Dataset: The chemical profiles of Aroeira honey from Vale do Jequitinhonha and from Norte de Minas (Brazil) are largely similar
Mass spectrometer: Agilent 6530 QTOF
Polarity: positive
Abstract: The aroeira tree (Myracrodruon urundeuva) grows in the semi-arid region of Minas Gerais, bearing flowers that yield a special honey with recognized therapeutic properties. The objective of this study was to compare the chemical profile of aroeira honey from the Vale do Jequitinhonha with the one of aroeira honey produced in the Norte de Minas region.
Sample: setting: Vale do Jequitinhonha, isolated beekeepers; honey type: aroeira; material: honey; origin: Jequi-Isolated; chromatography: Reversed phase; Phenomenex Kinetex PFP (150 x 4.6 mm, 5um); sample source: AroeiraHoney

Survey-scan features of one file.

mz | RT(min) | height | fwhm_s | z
371.168 | 8.48 | 6.1e3 | 6 | -
317.114 | 8.50 | 4.5e3 | 8 | 1
106.065 | 8.50 | 7.2e3 | 6 | -
319.131 | 8.51 | 9.1e3 | 4 | 1
389.178 | 8.52 | 4.2e3 | 4 | 1
299.104 | 8.53 | 8.4e3 | 4 | 1
331.129 | 8.55 | 5.5e3 | 4 | 1
144.081 | 8.59 | 1.2e5 | 5 | 1
117.069 | 8.59 | 5.1e3 | 6 | -
345.145 | 8.60 | 9.2e3 | 4 | 1
142.065 | 8.60 | 9.0e3 | 5 | -
117.058 | 8.60 | 6.9e3 | 3 | -
115.054 | 8.60 | 5.8e3 | 4 | -
243.045 | 8.60 | 5.2e3 | 3 | -
190.123 | 8.60 | 4.5e3 | 4 | -
188.071 | 8.61 | 4.1e5 | 4 | 1
146.060 | 8.61 | 1.1e5 | 4 | 1
159.092 | 8.61 | 3.9e4 | 4 | 1
132.081 | 8.61 | 3.9e4 | 4 | 1
118.065 | 8.61 | 3.3e4 | 4 | 1
170.060 | 8.61 | 2.2e4 | 4 | 1
143.073 | 8.61 | 2.1e4 | 4 | -
130.065 | 8.61 | 1.2e4 | 4 | -
205.097 | 8.61 | 8.8e3 | 4 | 1
160.076 | 8.61 | 5.2e3 | 5 | -
289.119 | 8.61 | 4.6e3 | 4 | 1
249.062 | 8.61 | 4.5e3 | 5 | -
120.081 | 8.63 | 6.4e3 | 4 | 1
227.126 | 8.64 | 7.4e3 | 4 | -
353.120 | 8.64 | 5.6e3 | 4 | 1
353.122 | 8.65 | 5.9e3 | 5 | 1
317.114 | 8.66 | 5.5e3 | 4 | -
331.129 | 8.66 | 1.3e4 | 4 | 1
384.156 | 8.66 | 9.6e3 | 4 | 1
324.135 | 8.66 | 7.5e3 | 3 | 1
275.147 | 8.71 | 5.1e3 | 7 | 1
259.108 | 8.73 | 8.4e3 | 4 | 1
289.119 | 8.75 | 8.8e4 | 4 | 1
499.142 | 8.77 | 4.2e3 | 3 | 1
293.100 | 8.78 | 1.3e4 | 3 | 1
923.013 | 8.78 | 5.7e3 | 16 | -
356.152 | 8.81 | 8.4e3 | 5 | 1
371.168 | 8.82 | 2.0e4 | 5 | 1
106.065 | 8.82 | 8.2e3 | 4 | -
283.063 | 8.82 | 6.0e3 | 4 | 1
301.141 | 8.82 | 4.0e4 | 18 | -
227.126 | 8.83 | 2.3e4 | 4 | 1
302.144 | 8.85 | 7.7e3 | 18 | -
121.064 | 8.86 | 4.5e3 | 8 | -
137.060 | 8.87 | 6.8e4 | 5 | 1
109.065 | 8.87 | 4.3e4 | 5 | 1
165.055 | 8.87 | 3.7e4 | 5 | 1
249.007 | 8.87 | 1.7e4 | 6 | 1
385.060 | 8.87 | 1.0e4 | 4 | 1
187.037 | 8.87 | 9.4e3 | 5 | 1
585.128 | 8.87 | 9.1e3 | 3 | 1
233.030 | 8.87 | 6.4e3 | 6 | -
170.031 | 8.87 | 4.5e3 | 4 | 2
227.030 | 8.88 | 8.5e3 | 6 | -
221.012 | 8.88 | 8.1e3 | 6 | 1
102.005 | 8.88 | 6.8e3 | 3 | -
136.076 | 8.88 | 5.7e3 | 4 | -
188.986 | 8.88 | 5.2e3 | 5 | -
184.028 | 8.88 | 5.2e3 | 4 | 2
300.978 | 8.88 | 4.1e3 | 5 | -
144.996 | 8.88 | 5.1e3 | 6 | -
499.145 | 8.89 | 4.7e3 | 4 | 1
289.126 | 8.90 | 1.6e4 | 5 | 1
144.081 | 8.91 | 7.6e4 | 4 | 1
303.134 | 8.91 | 3.0e4 | 4 | 1
285.123 | 8.91 | 5.1e3 | 4 | -
132.081 | 8.92 | 2.3e4 | 4 | 1
130.065 | 8.93 | 4.4e3 | 5 | -
107.073 | 8.94 | 4.8e3 | 51 | -
349.184 | 8.97 | 2.8e4 | 4 | 1
131.162 | 8.98 | 5.3e3 | 13 | -
146.060 | 8.98 | 4.8e5 | 4 | 1
211.131 | 9.01 | 2.1e4 | 4 | 1
273.100 | 9.01 | 4.8e3 | 5 | -
130.159 | 9.02 | 5.3e4 | 13 | -
227.125 | 9.03 | 6.4e3 | 5 | 1
333.144 | 9.04 | 5.8e3 | 5 | 1
303.134 | 9.09 | 3.0e4 | 4 | 1
285.124 | 9.09 | 4.2e3 | 5 | -
227.125 | 9.17 | 4.5e3 | 4 | 1
244.097 | 9.18 | 7.9e3 | 4 | 1
451.213 | 9.20 | 2.9e4 | 3 | 1
135.117 | 9.20 | 1.3e4 | 4 | 1
435.236 | 9.20 | 1.1e4 | 4 | 1
153.128 | 9.20 | 8.3e3 | 5 | 1
263.072 | 9.20 | 8.1e3 | 4 | 1
209.085 | 9.20 | 5.5e3 | 4 | -
325.072 | 9.20 | 5.3e3 | 4 | 1
513.214 | 9.20 | 4.7e3 | 3 | 1
211.131 | 9.20 | 9.6e4 | 4 | 1
273.101 | 9.20 | 2.1e4 | 4 | 1
461.242 | 9.20 | 1.1e4 | 3 | 1
257.124 | 9.20 | 7.1e3 | 3 | -
195.156 | 9.20 | 6.7e3 | 5 | -
190.111 | 9.20 | 4.3e3 | 3 | 2
229.098 | 9.23 | 7.3e3 | 3 | -
225.109 | 9.25 | 2.3e4 | 4 | 1
144.066 | 9.28 | 4.7e3 | 5 | -
287.103 | 9.28 | 4.4e3 | 5 | 1
209.115 | 9.31 | 1.6e4 | 5 | 1
144.081 | 9.36 | 1.2e4 | 4 | 1
135.044 | 9.38 | 5.7e4 | 5 | 1
409.184 | 9.39 | 1.4e4 | 3 | 1
225.014 | 9.39 | 8.0e3 | 5 | 1
218.996 | 9.39 | 5.6e3 | 4 | -
194.974 | 9.39 | 4.8e3 | 5 | 1
107.050 | 9.39 | 4.4e3 | 5 | 1
273.124 | 9.41 | 4.0e3 | 4 | -
393.210 | 9.42 | 1.6e4 | 4 | 1
323.111 | 9.45 | 1.5e4 | 4 | 1
215.125 | 9.45 | 4.5e3 | 19 | -
333.152 | 9.46 | 2.0e4 | 4 | 1
273.095 | 9.47 | 1.3e4 | 6 | 1
287.139 | 9.47 | 5.5e3 | 4 | 1
185.107 | 9.48 | 4.1e3 | 5 | 1
272.092 | 9.50 | 1.4e4 | 4 | -
409.183 | 9.50 | 7.4e3 | 4 | -
121.052 | 9.53 | 7.7e3 | 11 | -
109.066 | 9.56 | 4.7e3 | 5 | -
135.044 | 9.57 | 1.0e4 | 5 | 1
323.111 | 9.57 | 6.1e3 | 4 | 1
152.070 | 9.57 | 4.1e3 | 4 | -
144.044 | 9.58 | 2.7e4 | 5 | 1
190.050 | 9.58 | 1.5e4 | 4 | 1
457.197 | 9.60 | 5.9e3 | 13 | -
144.081 | 9.63 | 3.7e4 | 4 | 1
146.060 | 9.63 | 5.6e3 | 5 | 1
289.163 | 9.64 | 4.3e3 | 7 | 1
144.175 | 9.65 | 2.4e4 | 11 | 1
121.061 | 9.67 | 8.8e3 | 3 | -
171.092 | 9.69 | 5.2e3 | 5 | -
181.076 | 9.69 | 4.2e3 | 4 | -
199.087 | 9.69 | 6.1e3 | 4 | 1
309.124 | 9.70 | 2.7e4 | 4 | 1
169.076 | 9.71 | 7.6e4 | 4 | 1
170.079 | 9.71 | 8.9e3 | 4 | -
283.108 | 9.75 | 1.2e4 | 38 | -
371.167 | 9.79 | 9.5e3 | 5 | 1
121.058 | 9.79 | 6.7e3 | 3 | -
351.105 | 9.80 | 1.4e4 | 10 | 1
437.236 | 9.80 | 1.4e4 | 4 | 1
243.113 | 9.82 | 4.2e3 | 4 | 1
384.156 | 9.83 | 1.4e4 | 4 | 1
324.134 | 9.83 | 4.3e3 | 4 | -
457.198 | 9.86 | 8.5e3 | 4 | 1
339.134 | 9.88 | 2.6e4 | 5 | 1
377.178 | 9.91 | 1.4e4 | 4 | 1
174.055 | 9.92 | 8.1e3 | 4 | 1
499.143 | 9.93 | 8.8e3 | 4 | 1
249.110 | 9.93 | 7.1e3 | 5 | -
209.117 | 9.93 | 4.5e3 | 5 | -
360.106 | 9.96 | 4.1e3 | 4 | -
295.144 | 9.98 | 2.4e4 | 5 | 1
324.125 | 9.99 | 6.1e3 | 3 | 1
309.124 | 10.01 | 4.9e3 | 4 | 1
307.144 | 10.01 | 4.3e3 | 6 | -
130.065 | 10.01 | 4.0e3 | 20 | 1
317.121 | 10.02 | 2.4e4 | 4 | 1
179.070 | 10.06 | 5.1e3 | 4 | -
170.057 | 10.07 | 1.9e4 | 4 | 1
397.140 | 10.07 | 6.3e3 | 4 | -
271.087 | 10.09 | 6.0e3 | 4 | 1
339.135 | 10.10 | 5.0e5 | 4 | 1
361.116 | 10.10 | 1.8e4 | 4 | 1
355.174 | 10.10 | 1.3e4 | 4 | 1
293.129 | 10.10 | 7.5e3 | 4 | 1
175.086 | 10.11 | 5.7e3 | 4 | 1
194.081 | 10.11 | 4.0e3 | 4 | -
351.105 | 10.12 | 1.7e4 | 7 | 1
121.062 | 10.12 | 7.2e3 | 7 | -
481.262 | 10.14 | 1.2e4 | 4 | 1
120.081 | 10.14 | 1.1e4 | 5 | -
121.051 | 10.18 | 7.6e3 | 9 | 1
309.160 | 10.18 | 5.3e3 | 5 | 1
371.168 | 10.20 | 1.1e4 | 5 | 1
337.090 | 10.26 | 7.8e3 | 7 | 1
324.123 | 10.26 | 5.7e3 | 4 | 1
158.060 | 10.27 | 4.7e3 | 4 | -
172.040 | 10.28 | 9.4e3 | 4 | 1
207.138 | 10.29 | 7.0e3 | 4 | 1
421.205 | 10.30 | 1.0e4 | 4 | 1
247.131 | 10.30 | 6.4e3 | 4 | 1
226.097 | 10.32 | 1.2e4 | 4 | -
121.060 | 10.33 | 8.6e3 | 3 | -
356.111 | 10.33 | 6.2e3 | 4 | 1
288.124 | 10.33 | 4.4e3 | 4 | 1
213.102 | 10.37 | 4.9e3 | 5 | -
121.051 | 10.38 | 7.0e3 | 13 | 1
207.138 | 10.41 | 7.9e3 | 6 | 1
247.130 | 10.41 | 4.8e3 | 8 | -
284.222 | 10.43 | 4.7e3 | 5 | 1
525.288 | 10.44 | 1.0e4 | 4 | 1
355.173 | 10.44 | 5.4e3 | 19 | 1
213.043 | 10.46 | 8.0e3 | 6 | 1
183.092 | 10.46 | 4.7e3 | 8 | -
361.148 | 10.47 | 1.8e4 | 4 | 1
116.107 | 10.50 | 9.1e4 | 10 | 1
239.089 | 10.59 | 8.8e3 | 6 | 1
149.059 | 10.62 | 1.2e4 | 4 | 1
251.126 | 10.62 | 4.1e3 | 4 | -
121.065 | 10.63 | 5.1e4 | 4 | 1
465.231 | 10.63 | 9.1e3 | 4 | 1
205.018 | 10.63 | 7.4e3 | 4 | 1
251.023 | 10.63 | 5.3e3 | 3 | 1
340.165 | 10.64 | 4.0e3 | 5 | 1
569.314 | 10.70 | 6.6e3 | 4 | 1
135.044 | 10.71 | 1.9e4 | 5 | 1
121.060 | 10.71 | 7.1e3 | 3 | -
314.129 | 10.71 | 5.3e3 | 4 | -
207.033 | 10.71 | 4.5e3 | 5 | -
189.022 | 10.71 | 9.5e3 | 5 | -
241.045 | 10.71 | 7.6e3 | 4 | -
235.028 | 10.71 | 7.5e3 | 4 | -
133.064 | 10.71 | 5.4e3 | 4 | -
137.060 | 10.71 | 4.7e3 | 5 | -
317.157 | 10.73 | 5.3e3 | 8 | -
130.065 | 10.76 | 9.3e3 | 5 | 1
283.109 | 10.76 | 5.4e3 | 4 | -
105.070 | 10.82 | 4.6e3 | 6 | -
405.173 | 10.84 | 1.3e4 | 4 | 1
223.133 | 10.84 | 7.5e3 | 5 | 1
243.120 | 10.87 | 6.5e3 | 12 | -
455.181 | 10.88 | 1.0e4 | 5 | 1
509.257 | 10.92 | 6.0e3 | 4 | 1
385.147 | 10.94 | 5.3e3 | 10 | -
613.341 | 10.94 | 4.0e3 | 4 | 1
303.121 | 10.97 | 5.2e4 | 4 | 1
123.081 | 10.97 | 1.3e4 | 4 | 1
165.091 | 10.97 | 7.2e3 | 4 | 1
319.087 | 10.97 | 5.5e3 | 4 | -
263.127 | 10.97 | 5.4e3 | 4 | 1
149.023 | 11.01 | 5.8e4 | 10 | 1
922.010 | 11.01 | 2.7e4 | 27 | 1
302.145 | 11.01 | 1.1e4 | 5 | -
355.173 | 11.03 | 4.1e3 | 5 | -
347.084 | 11.05 | 4.8e3 | 21 | 1
347.120 | 11.06 | 4.5e3 | 29 | -
397.140 | 11.07 | 4.2e3 | 4 | -
385.148 | 11.09 | 5.2e3 | 8 | -
369.143 | 11.11 | 4.4e3 | 4 | -
185.115 | 11.14 | 1.2e4 | 6 | 1
273.168 | 11.14 | 9.6e3 | 9 | 1
449.199 | 11.15 | 9.5e3 | 4 | 1
293.129 | 11.15 | 6.0e3 | 7 | 1
105.070 | 11.15 | 5.2e3 | 5 | -
683.326 | 11.16 | 7.0e3 | 4 | 1
353.157 | 11.17 | 3.0e4 | 6 | 1
369.132 | 11.17 | 7.1e3 | 5 | 1
553.282 | 11.17 | 4.6e3 | 4 | 1
312.121 | 11.20 | 5.0e3 | 4 | -
501.187 | 11.20 | 8.9e3 | 5 | 1
299.140 | 11.22 | 3.9e3 | 4 | 1
121.051 | 11.31 | 7.3e3 | 37 | -
355.173 | 11.33 | 4.4e4 | 5 | 1
455.182 | 11.35 | 1.1e4 | 5 | 1
248.077 | 11.39 | 4.3e3 | 5 | -
121.064 | 11.40 | 1.2e5 | 4 | 1
371.080 | 11.40 | 5.1e4 | 4 | 1
355.103 | 11.40 | 1.5e4 | 3 | 1
230.065 | 11.40 | 9.9e3 | 4 | -
393.062 | 11.40 | 6.7e3 | 4 | 1
235.044 | 11.40 | 6.7e3 | 4 | 1
211.033 | 11.40 | 5.8e3 | 4 | -
193.120 | 11.40 | 4.9e3 | 4 | 1
205.017 | 11.41 | 4.8e4 | 5 | 1
251.023 | 11.41 | 1.5e4 | 5 | 1
375.146 | 11.41 | 5.6e3 | 4 | 1
302.994 | 11.41 | 5.4e3 | 5 | -
246.043 | 11.41 | 4.3e3 | 5 | -
262.015 | 11.41 | 4.8e3 | 6 | -
265.097 | 11.42 | 9.6e3 | 5 | -
493.225 | 11.42 | 8.0e3 | 4 | 1
371.165 | 11.44 | 6.6e3 | 8 | -
218.210 | 11.46 | 4.8e3 | 5 | 1
117.057 | 11.47 | 1.5e4 | 4 | -
349.100 | 11.47 | 5.0e3 | 53 | 1
118.064 | 11.47 | 1.9e5 | 4 | 1
146.059 | 11.47 | 8.3e4 | 4 | 1
281.174 | 11.47 | 1.7e4 | 5 | 1
106.065 | 11.50 | 1.2e4 | 3 | -
301.140 | 11.52 | 5.4e4 | 21 | -
314.138 | 11.53 | 9.4e3 | 4 | -
268.131 | 11.53 | 4.4e3 | 4 | -
329.171 | 11.54 | 4.0e3 | 22 | -
249.040 | 11.54 | 3.9e3 | 6 | -
107.084 | 11.55 | 7.2e3 | 3 | -
193.070 | 11.55 | 4.9e3 | 4 | 1
227.058 | 11.56 | 5.0e4 | 5 | 1
399.185 | 11.56 | 2.2e4 | 4 | 1
211.091 | 11.56 | 2.1e4 | 5 | -
233.075 | 11.56 | 1.9e4 | 4 | 1
139.006 | 11.56 | 1.1e4 | 6 | -
437.145 | 11.56 | 7.6e3 | 4 | 1
415.163 | 11.57 | 4.4e4 | 4 | 1
125.095 | 11.57 | 1.5e4 | 5 | 1
209.048 | 11.57 | 1.1e4 | 5 | -
413.266 | 11.57 | 9.8e3 | 35 | 1
243.031 | 11.57 | 7.2e3 | 5 | 1
225.020 | 11.57 | 6.2e3 | 5 | 1
431.137 | 11.57 | 4.9e3 | 4 | 1
421.171 | 11.57 | 4.9e3 | 4 | 1
325.035 | 11.57 | 4.1e3 | 4 | -
211.064 | 11.65 | 8.1e3 | 4 | -
537.252 | 11.65 | 6.2e3 | 4 | 1
109.100 | 11.65 | 5.2e3 | 6 | -
130.122 | 11.68 | 1.6e4 | 5 | 1
293.128 | 11.73 | 7.5e3 | 5 | 1
121.050 | 11.74 | 7.0e3 | 28 | -
393.115 | 11.76 | 4.8e3 | 5 | 1
234.061 | 11.77 | 4.7e3 | 4 | -
191.001 | 11.78 | 5.1e4 | 4 | 1
135.043 | 11.78 | 4.4e4 | 4 | 1
343.049 | 11.78 | 1.7e4 | 3 | 1
109.064 | 11.78 | 1.2e4 | 7 | 1
327.071 | 11.78 | 8.2e3 | 3 | 1
153.054 | 11.78 | 5.9e3 | 4 | 1
216.050 | 11.78 | 5.9e3 | 4 | -
248.000 | 11.78 | 5.4e3 | 4 | -
237.006 | 11.78 | 4.1e3 | 4 | -
250.039 | 11.79 | 4.5e3 | 4 | -
267.119 | 11.80 | 2.1e4 | 4 | 1
283.086 | 11.80 | 4.5e3 | 4 | -
123.098 | 11.82 | 5.9e3 | 78 | -
137.059 | 11.84 | 5.4e3 | 5 | 1
345.152 | 11.85 | 1.7e4 | 6 | 1
122.096 | 11.86 | 4.6e4 | 116 | -
581.278 | 11.86 | 4.3e3 | 4 | 1
107.073 | 11.92 | 1.1e4 | 103 | -
375.198 | 11.92 | 6.2e3 | 11 | -
335.104 | 11.93 | 5.3e3 | 48 | -
309.129 | 11.93 | 4.6e3 | 5 | -
277.133 | 11.95 | 7.7e3 | 4 | 1
305.127 | 11.95 | 4.1e3 | 4 | 1
323.139 | 11.95 | 3.5e4 | 4 | 1
178.085 | 11.95 | 9.1e3 | 4 | -
132.080 | 11.95 | 5.8e3 | 4 | -
334.106 | 11.97 | 1.8e4 | 53 | -
347.119 | 11.97 | 9.7e3 | 35 | -
148.112 | 11.97 | 6.1e3 | 97 | -
347.083 | 11.99 | 8.2e3 | 33 | 1
351.095 | 11.99 | 5.7e3 | 55 | -
135.043 | 12.01 | 7.3e3 | 4 | -
377.111 | 12.01 | 7.3e3 | 4 | -
367.065 | 12.01 | 4.7e3 | 30 | -
333.104 | 12.02 | 8.0e4 | 53 | -
211.094 | 12.06 | 7.7e3 | 6 | -
308.089 | 12.10 | 3.0e4 | 5 | 1
141.959 | 12.10 | 1.4e4 | 6 | -
125.986 | 12.10 | 1.3e4 | 7 | -
279.159 | 12.10 | 8.9e3 | 3 | 1
267.062 | 12.11 | 2.2e4 | 5 | -
110.009 | 12.12 | 9.9e3 | 6 | -
203.053 | 12.12 | 8.6e3 | 7 | -
172.977 | 12.13 | 6.2e3 | 7 | -
128.950 | 12.14 | 7.6e3 | 2 | -
